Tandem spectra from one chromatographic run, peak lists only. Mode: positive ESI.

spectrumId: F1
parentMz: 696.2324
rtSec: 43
peaks:
  74.0970: 61
  96.9223: 22
  104.1074: 43
  112.8960: 82
  114.8933: 38
  135.9771: 38
  140.0681: 864
  141.0717: 43
  156.0421: 1000
  157.0457: 44
  158.0399: 61
  184.0110: 36
  199.9847: 66
  257.1471: 132
  271.0636: 49
  279.0953: 25
  280.0916: 28
  287.0374: 27
  426.0895: 73
  444.0999: 90
  448.0543: 29
  462.0654: 216
  463.0685: 20
  476.0806: 43
  480.0762: 92
  494.0908: 23
  579.1442: 540
  580.1458: 69

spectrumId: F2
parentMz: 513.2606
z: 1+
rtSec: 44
peaks:
  96.9222: 61
  104.1073: 45
  112.8960: 165
  114.8934: 79
  120.0032: 87
  135.9772: 119
  140.0681: 1000
  141.0716: 52
  156.0421: 793
  157.0461: 31
  158.0400: 57
  169.9856: 52
  184.0110: 110
  185.9603: 40
  199.9851: 52
  219.0828: 53
  235.0562: 43
  249.0822: 39
  257.1475: 40
  261.1300: 42
  265.0558: 152
  271.0638: 90
  279.0954: 651
  280.0936: 176
  287.0379: 95
  297.1058: 33
  396.1743: 610
  397.1768: 88

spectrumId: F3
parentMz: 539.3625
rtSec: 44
peaks:
  58.0659: 37
  74.0971: 23
  84.0813: 165
  96.9221: 30
  104.1073: 28
  112.8960: 99
  114.8933: 56
  120.0033: 46
  135.9772: 67
  140.0681: 651
  141.0718: 34
  151.9507: 25
  156.0421: 648
  157.0455: 34
  158.0400: 52
  184.0111: 60
  185.9594: 28
  199.9848: 96
  201.9347: 28
  215.9590: 33
  219.0828: 46
  235.0571: 29
  240.1705: 20
  257.1469: 38
  271.0639: 67
  287.0377: 84
  351.2390: 62
  539.3552: 1000

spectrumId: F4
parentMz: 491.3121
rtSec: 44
peaks:
  96.9220: 20
  112.8961: 50
  120.0033: 26
  135.9772: 41
  140.0681: 1000
  141.0717: 36
  156.0421: 458
  184.0110: 152
  185.9599: 37
  199.9849: 91
  219.0829: 57
  235.0568: 25
  257.1471: 944
  258.1505: 54
  271.0642: 80
  287.0380: 287
  375.0279: 23

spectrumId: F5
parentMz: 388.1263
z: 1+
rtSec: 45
peaks:
  134.0189: 87
  140.0682: 1000
  141.0717: 23
  156.0421: 127
  160.0345: 103
  162.0290: 26
  184.0110: 114
  199.9849: 25
  219.0827: 22
  232.0554: 22
  249.0821: 661
  250.0853: 25
  257.1472: 25
  267.0802: 27
  271.0641: 70
  273.0457: 33
  299.0615: 89

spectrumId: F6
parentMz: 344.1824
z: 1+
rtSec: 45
peaks:
  96.9222: 47
  99.0921: 24
  118.0865: 230
  129.1387: 20
  140.0681: 1000
  141.0718: 24
  156.0420: 49
  169.9857: 42
  184.0109: 253
  197.1009: 23
  227.2230: 84
  235.0566: 25
  245.0983: 33
  271.0639: 73
  273.1293: 23
  287.0378: 114

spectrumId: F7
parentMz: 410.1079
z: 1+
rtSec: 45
peaks:
  118.0864: 304
  140.0681: 165
  156.0420: 99
  175.1188: 106
  184.0108: 121
  219.0827: 29
  249.0821: 31
  271.0638: 1000
  272.0670: 46

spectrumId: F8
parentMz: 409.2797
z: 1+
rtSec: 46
peaks:
  118.0864: 729
  140.0681: 114
  156.0421: 49
  160.0343: 20
  175.1189: 278
  184.0109: 112
  235.1649: 23
  249.0821: 30
  271.0639: 1000
  292.1977: 47

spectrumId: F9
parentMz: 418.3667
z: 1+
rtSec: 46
peaks:
  84.0813: 20
  86.0969: 22
  104.1074: 33
  112.8960: 25
  118.0864: 638
  129.1024: 35
  140.0681: 734
  141.0718: 31
  156.0420: 114
  164.0083: 27
  169.9858: 85
  176.0088: 30
  184.0111: 50
  199.9848: 78
  219.0828: 43
  240.2321: 1000
  241.2354: 72
  257.1470: 187
  271.0640: 681
  272.0667: 53
  279.0959: 149
  280.0944: 38
  287.0378: 178
  301.2848: 396
  302.2880: 41
  329.0559: 24

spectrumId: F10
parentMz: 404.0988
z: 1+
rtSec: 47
peaks:
  84.0814: 23
  118.0865: 40
  129.1021: 23
  140.0681: 186
  149.9926: 90
  156.0420: 643
  175.1187: 26
  176.0084: 93
  178.0030: 23
  184.0111: 27
  199.9849: 273
  248.0294: 20
  249.0818: 56
  257.1464: 28
  265.0560: 1000
  266.0592: 40
  271.0641: 63
  283.0541: 43
  287.0379: 21
  315.0367: 57
  346.0837: 38

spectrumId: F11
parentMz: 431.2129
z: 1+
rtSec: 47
peaks:
  70.0657: 41
  86.0969: 24
  104.1074: 33
  116.0709: 110
  138.0526: 68
  140.0681: 62
  184.0110: 206
  205.1182: 164
  210.0735: 26
  227.1002: 1000
  228.1038: 43
  245.0980: 54
  258.1100: 49
  271.0641: 137
  271.1108: 34
  342.1509: 47

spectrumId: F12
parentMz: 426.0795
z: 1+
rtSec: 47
peaks:
  59.0612: 60
  118.0865: 116
  140.0681: 274
  156.0421: 60
  162.0289: 69
  184.0112: 21
  191.1142: 26
  199.9850: 61
  265.0560: 40
  271.0641: 84
  279.0957: 31
  287.0379: 1000
  288.0408: 50

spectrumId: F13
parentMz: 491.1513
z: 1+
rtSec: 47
peaks:
  118.0864: 27
  129.1023: 24
  140.0681: 172
  156.0422: 60
  184.0109: 55
  227.1001: 122
  257.1471: 37
  265.0561: 42
  271.0642: 35
  287.0380: 1000
  288.0408: 49
  376.0737: 61
  402.0897: 56

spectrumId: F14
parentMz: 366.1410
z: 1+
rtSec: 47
peaks:
  112.0371: 20
  138.0525: 98
  140.0681: 705
  162.0290: 104
  210.0735: 40
  227.1001: 1000
  228.1033: 36
  249.0823: 32
  251.0642: 42
  269.0749: 40
  277.0796: 220
  278.0809: 21
  295.0903: 122

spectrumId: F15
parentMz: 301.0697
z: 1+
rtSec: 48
peaks:
  84.0813: 27
  86.0969: 37
  120.0810: 41
  129.1025: 20
  130.0029: 120
  140.0472: 22
  140.0681: 318
  162.0290: 1000
  240.2321: 682
  241.2356: 44
  245.0982: 24
  259.0095: 21
  259.1139: 51
  260.1168: 21
  261.0754: 50
  269.0297: 48
  287.0406: 92

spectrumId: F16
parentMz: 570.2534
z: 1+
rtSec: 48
peaks:
  70.0656: 21
  140.0681: 70
  162.0289: 42
  184.0109: 79
  227.1001: 1000
  228.1036: 41
  251.0640: 27
  269.0743: 26
  271.0638: 47
  277.0797: 259
  278.0812: 30
  295.0903: 179
  366.1263: 490
  367.1284: 63
  410.0912: 98
  431.1986: 20
  432.0856: 41

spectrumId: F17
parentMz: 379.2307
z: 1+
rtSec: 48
peaks:
  60.0564: 47
  70.0657: 45
  84.0813: 25
  86.0969: 29
  116.0708: 35
  118.0864: 58
  126.0527: 56
  129.1021: 26
  138.0526: 112
  140.0682: 54
  158.0924: 24
  175.1189: 1000
  198.9744: 24
  227.1000: 22
  241.1159: 315
  262.1511: 43
  265.0795: 34
  271.0319: 36
  271.0640: 121
  277.0800: 29
  283.0912: 27
  295.0902: 22

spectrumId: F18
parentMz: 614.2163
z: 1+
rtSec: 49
peaks:
  70.0657: 40
  116.0709: 77
  140.0470: 98
  140.0682: 37
  184.0106: 37
  205.1181: 130
  227.1002: 108
  249.0820: 111
  271.0639: 1000
  272.0667: 42
  321.0193: 37
  360.0988: 116
  386.1147: 165
  387.1176: 22
  410.0934: 386
  411.0935: 52
  475.1617: 409
  476.1630: 71

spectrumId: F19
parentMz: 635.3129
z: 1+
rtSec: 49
peaks:
  70.0655: 39
  84.0813: 23
  116.0709: 117
  162.0290: 71
  175.1190: 21
  184.0109: 55
  205.1183: 418
  227.1004: 585
  228.1036: 27
  245.0982: 50
  249.0821: 71
  271.0645: 49
  271.1128: 53
  291.0099: 30
  292.0121: 24
  293.0097: 43
  316.1350: 97
  342.1506: 343
  343.1541: 39
  414.1716: 28
  431.1986: 1000
  432.0923: 59
  432.2010: 121
  497.1476: 83

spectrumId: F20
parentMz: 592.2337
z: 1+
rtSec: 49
peaks:
  70.0657: 41
  84.0812: 21
  116.0708: 20
  129.1026: 27
  140.0682: 27
  160.0339: 32
  184.0109: 99
  205.1180: 38
  227.0997: 72
  249.0822: 1000
  250.0858: 37
  267.0803: 79
  271.0635: 23
  273.0462: 55
  299.0614: 237
  338.1164: 74
  364.1325: 149
  388.1088: 308
  389.1115: 38
  400.1423: 51
  406.1071: 65
  453.1805: 275
  454.1843: 38
  471.1786: 103

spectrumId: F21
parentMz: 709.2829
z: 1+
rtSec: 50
peaks:
  70.0657: 45
  116.0708: 84
  162.0289: 99
  175.1191: 53
  205.1183: 118
  227.1001: 491
  228.1039: 20
  249.0828: 22
  277.0798: 135
  295.0900: 89
  366.1272: 1000
  367.1293: 96

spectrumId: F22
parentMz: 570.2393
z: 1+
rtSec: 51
peaks:
  70.0656: 40
  86.0968: 20
  116.0708: 20
  129.1025: 27
  162.0289: 34
  205.1179: 37
  227.1001: 716
  228.1035: 21
  251.0642: 50
  269.0746: 63
  277.0795: 528
  278.0822: 37
  295.0902: 385
  296.0909: 27
  365.9807: 21
  366.1272: 1000
  366.9788: 39
  367.1292: 119
  431.2020: 33

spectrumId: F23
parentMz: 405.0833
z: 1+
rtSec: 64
peaks:
  70.0656: 42
  84.0813: 32
  86.0970: 33
  123.0207: 40
  129.1024: 27
  140.0470: 1000
  148.0606: 30
  203.9760: 42
  259.0374: 76
  267.0314: 256
  271.0182: 25
  291.0081: 41
  315.0080: 43
  317.0234: 176

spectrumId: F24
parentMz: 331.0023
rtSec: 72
peaks:
  70.0657: 29
  84.0812: 42
  86.0968: 24
  98.9846: 1000
  116.9950: 24
  118.0864: 28
  129.1024: 32
  140.0469: 22
  174.9923: 51
  176.9890: 93
  210.0562: 57
  228.0671: 27
  243.0325: 24
  254.9764: 26
  258.8777: 25
  268.2636: 31
  269.2667: 209
  270.2694: 20
  271.0273: 143
  272.0307: 23
  284.9980: 22
  302.8672: 31

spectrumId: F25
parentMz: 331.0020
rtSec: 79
peaks:
  70.0657: 20
  84.0812: 39
  98.9845: 1000
  100.9888: 26
  116.9951: 20
  174.9920: 48
  176.9890: 72
  210.0561: 72
  228.0669: 35
  254.9769: 32
  258.8775: 23
  268.2637: 31
  269.2665: 195
  271.0273: 88
  302.8672: 34

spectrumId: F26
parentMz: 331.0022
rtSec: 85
peaks:
  70.0657: 20
  84.0813: 26
  98.9846: 1000
  100.9887: 23
  116.9949: 25
  174.9919: 40
  176.9890: 75
  210.0562: 91
  228.0667: 47
  254.9760: 29
  258.8775: 39
  262.8826: 30
  268.2634: 26
  269.2666: 213
  271.0275: 62
  302.8672: 45

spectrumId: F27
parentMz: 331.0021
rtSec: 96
peaks:
  84.0812: 21
  98.9845: 1000
  116.9950: 21
  174.9919: 46
  176.9891: 80
  210.0561: 102
  228.0667: 58
  254.9752: 24
  258.8771: 30
  262.8828: 29
  268.2631: 26
  269.2667: 183
  271.0271: 34
  302.8668: 45

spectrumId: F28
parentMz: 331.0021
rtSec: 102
peaks:
  98.9845: 1000
  100.9886: 23
  174.9923: 45
  176.9890: 89
  210.0561: 109
  228.0665: 70
  258.8769: 38
  262.8819: 27
  268.2631: 30
  269.2667: 202
  270.2693: 24
  271.0276: 25
  302.8666: 46

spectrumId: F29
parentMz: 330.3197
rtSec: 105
peaks:
  98.9845: 1000
  174.9920: 53
  176.9889: 80
  210.1845: 21
  258.8771: 38
  259.8589: 37
  262.8825: 26
  268.2632: 414
  269.2665: 252
  271.0272: 47
  302.8658: 51

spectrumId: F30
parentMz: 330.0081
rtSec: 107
peaks:
  98.9845: 1000
  116.9949: 21
  174.9920: 73
  176.9889: 51
  259.8591: 23
  268.2632: 612
  269.2664: 123

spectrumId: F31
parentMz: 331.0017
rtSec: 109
peaks:
  98.9845: 1000
  100.9888: 20
  116.9948: 21
  174.9920: 43
  176.9891: 86
  210.0560: 114
  210.1851: 58
  228.0667: 61
  254.9762: 23
  258.8766: 38
  262.8824: 25
  268.2631: 28
  269.2666: 199
  270.2692: 24
  271.0269: 21
  302.8668: 55

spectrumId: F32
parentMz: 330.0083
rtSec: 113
peaks:
  98.9845: 1000
  116.9949: 21
  174.9921: 68
  176.9889: 47
  259.8589: 22
  268.2631: 619
  269.2665: 127
  302.8666: 23

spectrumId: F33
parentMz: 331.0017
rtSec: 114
peaks:
  98.9846: 1000
  100.9888: 31
  116.9948: 27
  174.9922: 44
  176.9891: 84
  210.0561: 99
  210.1851: 79
  228.0667: 57
  258.8773: 44
  268.1724: 21
  268.2640: 25
  269.2667: 216
  270.2694: 23
  286.1834: 20
  302.8665: 47
  314.1778: 23

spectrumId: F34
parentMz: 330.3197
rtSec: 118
peaks:
  98.9845: 1000
  100.9887: 22
  116.9950: 23
  174.9919: 53
  176.9890: 77
  208.0604: 20
  210.1853: 45
  258.8770: 50
  259.8585: 30
  262.8820: 24
  268.2631: 346
  269.2665: 243
  302.8668: 53

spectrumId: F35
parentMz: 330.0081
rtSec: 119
peaks:
  98.9846: 1000
  116.9948: 20
  174.9921: 65
  176.9890: 55
  259.8589: 20
  268.2633: 695
  269.2666: 137

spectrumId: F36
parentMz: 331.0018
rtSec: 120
peaks:
  98.9845: 1000
  100.9885: 21
  116.9949: 21
  174.9920: 48
  176.9890: 82
  210.0560: 115
  210.1851: 69
  228.0665: 62
  258.8770: 52
  262.8826: 25
  268.1720: 20
  268.2636: 35
  269.2666: 221
  270.2691: 22
  302.8665: 52
  314.1768: 20

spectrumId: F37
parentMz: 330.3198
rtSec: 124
peaks:
  98.9845: 1000
  100.9887: 21
  116.9949: 22
  174.9921: 54
  176.9892: 75
  210.1851: 34
  258.8771: 54
  259.8589: 38
  268.2634: 436
  269.2667: 273
  284.8562: 20
  302.8668: 60

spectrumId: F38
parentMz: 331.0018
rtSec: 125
peaks:
  98.9845: 1000
  100.9888: 26
  116.9946: 20
  174.9922: 48
  176.9891: 82
  210.0561: 101
  210.1851: 44
  228.0667: 63
  258.8769: 41
  268.2631: 26
  269.2666: 211
  270.2690: 25
  302.8667: 50

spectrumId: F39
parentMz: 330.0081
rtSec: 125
peaks:
  98.9845: 1000
  116.9948: 25
  174.9920: 67
  176.9890: 47
  268.2632: 639
  269.2665: 128
  302.8670: 20

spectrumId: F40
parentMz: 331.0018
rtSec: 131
peaks:
  98.9846: 1000
  116.9951: 26
  174.9921: 47
  176.9890: 82
  210.0562: 107
  210.1853: 40
  228.0671: 56
  258.8772: 46
  262.8833: 21
  268.2632: 29
  269.2668: 206
  270.2699: 24
  302.8667: 61

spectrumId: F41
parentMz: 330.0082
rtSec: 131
peaks:
  98.9846: 1000
  116.9950: 24
  174.9923: 77
  176.9891: 47
  268.2635: 721
  269.2668: 148
  302.8672: 22

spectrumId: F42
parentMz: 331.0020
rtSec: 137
peaks:
  98.9845: 1000
  100.9888: 21
  116.9950: 25
  174.9921: 48
  176.9890: 86
  210.0560: 95
  210.1849: 42
  228.0667: 53
  258.8770: 50
  268.2629: 33
  269.2665: 208
  270.2698: 23
  302.8665: 59

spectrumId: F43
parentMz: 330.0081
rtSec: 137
peaks:
  98.9845: 1000
  174.9921: 70
  176.9889: 46
  268.2633: 629
  269.2665: 137
  302.8664: 23

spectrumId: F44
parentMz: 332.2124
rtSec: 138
peaks:
  70.0656: 61
  84.0810: 21
  98.9846: 515
  100.9885: 24
  114.9589: 22
  136.0615: 37
  143.9851: 25
  173.0920: 25
  176.9890: 51
  187.0401: 74
  201.0429: 74
  210.0561: 1000
  210.1847: 85
  211.0589: 47
  211.1877: 21
  224.0367: 20
  228.0666: 539
  242.0456: 32
  260.8749: 51
  261.8556: 44
  268.1728: 34
  270.2700: 49
  286.8536: 27
  304.8651: 69
  314.1791: 22
  332.2121: 659

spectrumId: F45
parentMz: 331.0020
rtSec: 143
peaks:
  98.9846: 1000
  100.9886: 23
  116.9950: 23
  174.9922: 44
  176.9891: 74
  210.0561: 95
  210.1854: 28
  228.0667: 64
  258.8772: 51
  268.2632: 30
  269.2667: 216
  270.2703: 24
  302.8669: 57

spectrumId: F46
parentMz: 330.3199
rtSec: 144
peaks:
  98.9845: 1000
  100.9887: 23
  116.9950: 22
  174.9922: 55
  176.9892: 76
  210.1852: 22
  258.8771: 55
  259.8590: 24
  268.2634: 412
  269.2667: 259
  302.8669: 66

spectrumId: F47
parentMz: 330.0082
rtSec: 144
peaks:
  98.9845: 1000
  116.9950: 24
  174.9922: 70
  176.9891: 47
  268.2633: 661
  269.2666: 132
  302.8674: 22

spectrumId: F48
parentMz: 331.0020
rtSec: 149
peaks:
  98.9846: 1000
  100.9889: 22
  116.9952: 24
  174.9922: 44
  176.9891: 84
  210.0561: 97
  210.1850: 29
  228.0668: 59
  258.8768: 56
  268.2632: 34
  269.2667: 232
  270.2691: 24
  302.8667: 65

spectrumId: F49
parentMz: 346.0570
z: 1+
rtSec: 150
peaks:
  70.0657: 73
  84.0813: 48
  86.0968: 24
  87.0793: 52
  120.0810: 26
  122.0714: 30
  129.1023: 23
  185.0244: 22
  210.0562: 530
  213.0195: 157
  222.9061: 46
  228.0666: 316
  231.0292: 116
  241.0149: 27
  255.1567: 56
  256.9120: 47
  259.0250: 88
  266.2472: 112
  270.8764: 115
  273.1679: 51
  278.8679: 23
  284.2582: 1000
  285.2616: 198
  287.1469: 25
  318.0342: 29
  331.8474: 26

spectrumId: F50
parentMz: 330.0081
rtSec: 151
peaks:
  98.9845: 1000
  116.9949: 21
  174.9921: 68
  176.9890: 55
  268.2633: 627
  269.2667: 127
  302.8666: 21

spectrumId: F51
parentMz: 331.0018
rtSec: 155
peaks:
  98.9845: 1000
  100.9888: 22
  116.9950: 22
  174.9922: 49
  176.9891: 80
  210.0562: 105
  210.1851: 29
  228.0667: 54
  258.8772: 67
  268.2634: 34
  269.2666: 235
  270.2696: 23
  284.8556: 23
  302.8669: 73

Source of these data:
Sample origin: Bathymodiolus brooksi
Acquired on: Q Exactive
Preparation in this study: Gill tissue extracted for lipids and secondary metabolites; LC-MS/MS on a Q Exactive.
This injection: material: gill tissue
Data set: Bathymodiolus comp
